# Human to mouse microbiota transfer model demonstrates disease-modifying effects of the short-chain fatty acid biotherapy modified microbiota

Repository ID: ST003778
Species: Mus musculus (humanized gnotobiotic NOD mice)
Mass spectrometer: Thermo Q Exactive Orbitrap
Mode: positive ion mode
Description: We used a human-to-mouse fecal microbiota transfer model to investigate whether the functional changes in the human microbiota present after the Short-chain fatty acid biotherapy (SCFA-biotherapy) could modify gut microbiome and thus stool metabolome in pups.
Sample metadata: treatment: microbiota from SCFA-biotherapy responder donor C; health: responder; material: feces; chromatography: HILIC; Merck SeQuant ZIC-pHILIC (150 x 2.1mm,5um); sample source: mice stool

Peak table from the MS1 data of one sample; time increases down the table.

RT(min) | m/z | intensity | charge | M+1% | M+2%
7.96 | 414.1399 | 1.6e6 | - | - | -
7.96 | 349.1401 | 1.5e6 | - | - | -
7.96 | 138.0552 | 1.0e6 | - | - | -
7.96 | 327.1026 | 9.7e5 | - | - | -
7.96 | 425.1930 | 9.6e5 | - | - | -
7.98 | 238.1442 | 4.4e6 | - | - | -
7.98 | 190.1444 | 4.3e6 | - | - | -
7.98 | 224.0594 | 3.9e6 | - | - | -
7.98 | 128.0708 | 3.2e6 | - | - | -
7.98 | 121.0650 | 2.0e6 | - | - | -
7.98 | 134.0815 | 1.5e6 | - | - | -
7.98 | 166.0504 | 1.1e6 | - | - | -
7.98 | 96.0445 | 1.0e6 | - | - | -
7.99 | 202.1080 | 4.7e6 | - | - | -
7.99 | 110.0603 | 1.1e6 | - | - | -
7.99 | 234.0436 | 1.0e6 | - | - | -
7.99 | 154.0979 | 9.5e5 | - | - | -
8.01 | 287.1028 | 1.3e6 | - | - | -
8.01 | 207.0660 | 9.7e5 | - | - | -
8.03 | 252.0868 | 4.3e6 | - | - | -
8.03 | 282.1098 | 2.1e6 | - | - | -
8.03 | 234.0769 | 1.8e6 | - | - | -
8.03 | 286.1077 | 1.1e6 | - | - | -
8.03 | 277.0743 | 9.1e5 | - | - | -
8.04 | 189.0876 | 3.6e6 | - | - | -
8.04 | 132.0445 | 1.6e6 | - | - | -
8.04 | 154.0616 | 1.5e6 | - | - | -
8.04 | 211.1191 | 1.4e6 | - | - | -
8.04 | 279.1081 | 1.4e6 | - | - | -
8.04 | 205.0979 | 1.4e6 | - | - | -
8.04 | 299.1607 | 1.4e6 | - | - | -
8.04 | 115.0504 | 1.2e6 | - | - | -
8.04 | 341.1353 | 1.1e6 | - | - | -
8.06 | 210.0766 | 4.3e6 | - | - | -
8.06 | 318.0975 | 3.5e6 | 1 | 24 | -
8.06 | 171.0849 | 1.7e6 | - | - | -
8.06 | 207.0755 | 1.6e6 | - | - | -
8.06 | 261.1450 | 1.5e6 | - | - | -
8.06 | 399.1870 | 1.4e6 | - | - | -
8.06 | 484.1220 | 1.3e6 | - | - | -
8.06 | 257.1337 | 1.0e6 | - | - | -
8.06 | 330.1004 | 1.0e6 | - | - | -
8.06 | 219.1061 | 9.6e5 | - | - | -
8.06 | 383.1233 | 9.6e5 | - | - | -
8.07 | 295.1654 | 4.9e6 | - | - | -
8.07 | 128.0496 | 3.5e6 | - | - | -
8.07 | 268.1043 | 2.8e6 | - | - | -
8.07 | 265.1181 | 2.8e6 | - | - | -
8.07 | 405.1065 | 2.1e6 | - | - | -
8.07 | 118.0654 | 1.7e6 | - | - | -
8.07 | 236.1285 | 1.5e6 | - | - | -
8.07 | 169.0765 | 1.5e6 | - | - | -
8.07 | 195.1134 | 1.0e6 | - | - | -
8.07 | 278.1606 | 9.2e5 | - | - | -
8.07 | 236.1140 | 9.1e5 | - | - | -
8.09 | 192.0848 | 3.0e6 | - | - | -
8.09 | 192.0950 | 1.5e6 | - | - | -
8.09 | 192.0424 | 1.5e6 | - | - | -
8.09 | 614.1717 | 1.3e6 | - | - | -
8.09 | 148.0971 | 1.2e6 | - | - | -
8.09 | 629.2768 | 1.0e6 | - | - | -
8.09 | 286.0926 | 9.3e5 | - | - | -
8.10 | 192.0519 | 1.5e6 | - | - | -
8.10 | 306.1556 | 1.5e6 | - | - | -
8.10 | 831.1977 | 1.4e6 | - | - | -
8.10 | 270.1543 | 1.0e6 | - | - | -
8.12 | 164.1075 | 2.1e6 | - | - | -
8.12 | 322.2132 | 1.8e6 | - | - | -
8.12 | 378.1733 | 1.6e6 | - | - | -
8.12 | 383.1818 | 1.3e6 | - | - | -
8.12 | 186.1136 | 1.2e6 | - | - | -
8.13 | 150.0917 | 3.8e6 | - | - | -
8.13 | 168.0660 | 3.7e6 | - | - | -
8.13 | 335.1237 | 1.7e6 | - | - | -
8.13 | 356.1340 | 1.4e6 | - | - | -
8.13 | 273.1093 | 1.4e6 | - | - | -
8.13 | 360.1918 | 1.2e6 | - | - | -
8.13 | 286.1769 | 1.0e6 | - | - | -
8.13 | 424.2206 | 9.9e5 | - | - | -
8.13 | 230.0218 | 9.1e5 | - | - | -
8.15 | 228.1348 | 5.1e6 | - | - | -
8.15 | 219.1343 | 4.6e6 | - | - | -
8.15 | 228.1235 | 4.5e6 | - | - | -
8.15 | 189.1240 | 4.1e6 | - | - | -
8.15 | 228.0984 | 3.7e6 | - | - | -
8.15 | 324.1078 | 1.3e6 | - | - | -
8.15 | 701.4940 | 1.0e6 | - | - | -
8.15 | 244.0820 | 9.7e5 | - | - | -
8.16 | 377.1712 | 5.0e6 | - | - | -
8.16 | 260.0783 | 2.6e6 | - | - | -
8.16 | 248.1033 | 2.1e6 | - | - | -
8.16 | 130.0866 | 1.6e6 | - | - | -
8.16 | 342.1187 | 1.5e6 | - | - | -
8.16 | 225.0965 | 1.2e6 | - | - | -
8.16 | 386.1441 | 1.0e6 | - | - | -
8.16 | 187.0720 | 9.4e5 | - | - | -
8.18 | 204.0872 | 3.6e6 | - | - | -
8.18 | 141.0662 | 3.2e6 | - | - | -
8.18 | 255.1069 | 1.1e6 | - | - | -
8.19 | 304.1655 | 3.5e6 | - | - | -
8.19 | 377.1455 | 2.7e6 | - | - | -
8.19 | 267.0979 | 1.4e6 | - | - | -
8.19 | 402.1515 | 1.1e6 | - | - | -
8.19 | 334.1291 | 9.1e5 | - | - | -
8.19 | 301.1217 | 9.0e5 | - | - | -
8.21 | 346.1769 | 2.3e6 | - | - | -
8.21 | 259.0749 | 2.2e6 | - | - | -
8.21 | 344.1334 | 2.2e6 | - | - | -
8.21 | 257.1017 | 1.6e6 | - | - | -
8.22 | 213.1076 | 2.7e6 | - | - | -
8.25 | 313.1189 | 4.8e6 | - | - | -
8.25 | 249.0970 | 1.3e6 | - | - | -
8.25 | 141.1138 | 1.1e6 | - | - | -
8.25 | 169.0976 | 9.1e5 | - | - | -
8.27 | 224.1398 | 4.0e6 | - | - | -
8.27 | 133.0321 | 2.3e6 | - | - | -
8.27 | 222.0981 | 2.0e6 | - | - | -
8.27 | 335.1734 | 1.4e6 | - | - | -
8.27 | 243.1069 | 1.4e6 | - | - | -
8.27 | 317.1376 | 1.4e6 | - | - | -
8.27 | 251.1131 | 1.1e6 | - | - | -
8.27 | 287.0706 | 1.1e6 | - | - | -
8.27 | 334.1769 | 1.0e6 | - | - | -
8.28 | 375.1748 | 2.0e6 | - | - | -
8.28 | 220.0977 | 1.6e6 | - | - | -
8.28 | 408.2139 | 1.3e6 | - | - | -
8.30 | 252.1093 | 3.9e6 | - | - | -
8.30 | 441.1870 | 3.2e6 | - | - | -
8.30 | 315.1548 | 1.8e6 | - | - | -
8.30 | 373.2336 | 1.7e6 | - | - | -
8.30 | 219.1059 | 1.6e6 | - | - | -
8.30 | 264.1454 | 1.3e6 | - | - | -
8.30 | 397.1703 | 1.2e6 | - | - | -
8.31 | 133.0974 | 2.7e6 | - | - | -
8.31 | 254.1143 | 2.1e6 | - | - | -
8.31 | 410.1936 | 1.3e6 | - | - | -
8.31 | 247.1086 | 1.2e6 | - | - | -
8.31 | 201.0875 | 1.1e6 | - | - | -
8.31 | 365.1347 | 1.0e6 | - | - | -
8.31 | 291.1343 | 9.5e5 | - | - | -
8.33 | 380.1940 | 1.6e6 | - | - | -
8.33 | 204.0664 | 1.6e6 | - | - | -
8.33 | 295.1501 | 1.4e6 | - | - | -
8.33 | 301.1763 | 1.4e6 | - | - | -
8.33 | 209.1290 | 1.3e6 | - | - | -
8.33 | 324.2039 | 1.1e6 | - | - | -
8.33 | 294.1450 | 1.0e6 | - | - | -
8.33 | 345.1656 | 9.9e5 | - | - | -
8.34 | 322.1767 | 3.5e6 | - | - | -
8.34 | 200.1035 | 2.6e6 | - | - | -
8.34 | 331.1668 | 1.8e6 | - | - | -
8.34 | 294.1189 | 1.4e6 | - | - | -
8.34 | 258.0798 | 1.3e6 | - | - | -
8.34 | 421.2454 | 1.3e6 | - | - | -
8.34 | 361.2855 | 1.1e6 | - | - | -
8.36 | 226.0828 | 3.3e6 | - | - | -
8.36 | 276.1449 | 3.1e6 | - | - | -
8.36 | 300.1059 | 2.0e6 | - | - | -
8.37 | 182.1181 | 2.7e6 | - | - | -
8.37 | 354.2150 | 1.8e6 | - | - | -
8.37 | 218.0931 | 1.7e6 | - | - | -
8.37 | 263.1398 | 1.7e6 | - | - | -
8.37 | 100.0758 | 9.5e5 | - | - | -
8.37 | 307.2021 | 9.5e5 | - | - | -
8.39 | 442.1922 | 9.5e5 | - | - | -
8.40 | 351.1550 | 2.3e6 | - | - | -
8.40 | 306.1188 | 2.0e6 | - | - | -
8.40 | 347.1253 | 9.2e5 | - | - | -
8.42 | 209.0562 | 1.9e6 | - | - | -
8.42 | 187.0607 | 1.5e6 | - | - | -
8.42 | 801.1876 | 1.4e6 | - | - | -
8.43 | 112.0759 | 1.5e6 | - | - | -
8.43 | 274.1405 | 1.5e6 | - | - | -
8.43 | 123.0556 | 1.1e6 | - | - | -
8.43 | 319.2023 | 1.1e6 | - | - | -
8.43 | 154.0502 | 9.2e5 | - | - | -
8.45 | 159.0849 | 3.4e6 | - | - | -
8.45 | 598.1776 | 1.1e6 | - | - | -
8.46 | 370.1489 | 2.7e6 | - | - | -
8.46 | 178.1070 | 2.6e6 | - | - | -
8.46 | 289.1404 | 2.0e6 | - | - | -
8.46 | 238.0826 | 1.8e6 | - | - | -
8.46 | 342.1716 | 1.6e6 | - | - | -
8.46 | 221.1219 | 1.2e6 | - | - | -
8.46 | 243.0979 | 1.2e6 | - | - | -
8.46 | 365.1349 | 1.0e6 | - | - | -
8.48 | 260.1611 | 3.6e6 | - | - | -
8.48 | 292.1174 | 2.4e6 | - | - | -
8.48 | 152.0346 | 2.3e6 | - | - | -
8.48 | 433.1347 | 2.2e6 | - | - | -
8.48 | 336.1569 | 1.6e6 | - | - | -
8.48 | 416.1554 | 1.2e6 | - | - | -
8.48 | 143.0819 | 1.0e6 | - | - | -
8.48 | 368.2183 | 9.1e5 | - | - | -
8.49 | 319.1498 | 1.4e6 | - | - | -
8.49 | 280.1403 | 1.3e6 | - | - | -
8.51 | 184.0975 | 3.7e6 | - | - | -
8.51 | 169.0613 | 2.0e6 | - | - | -
8.51 | 274.0924 | 1.1e6 | - | - | -
8.51 | 256.0645 | 9.5e5 | - | - | -
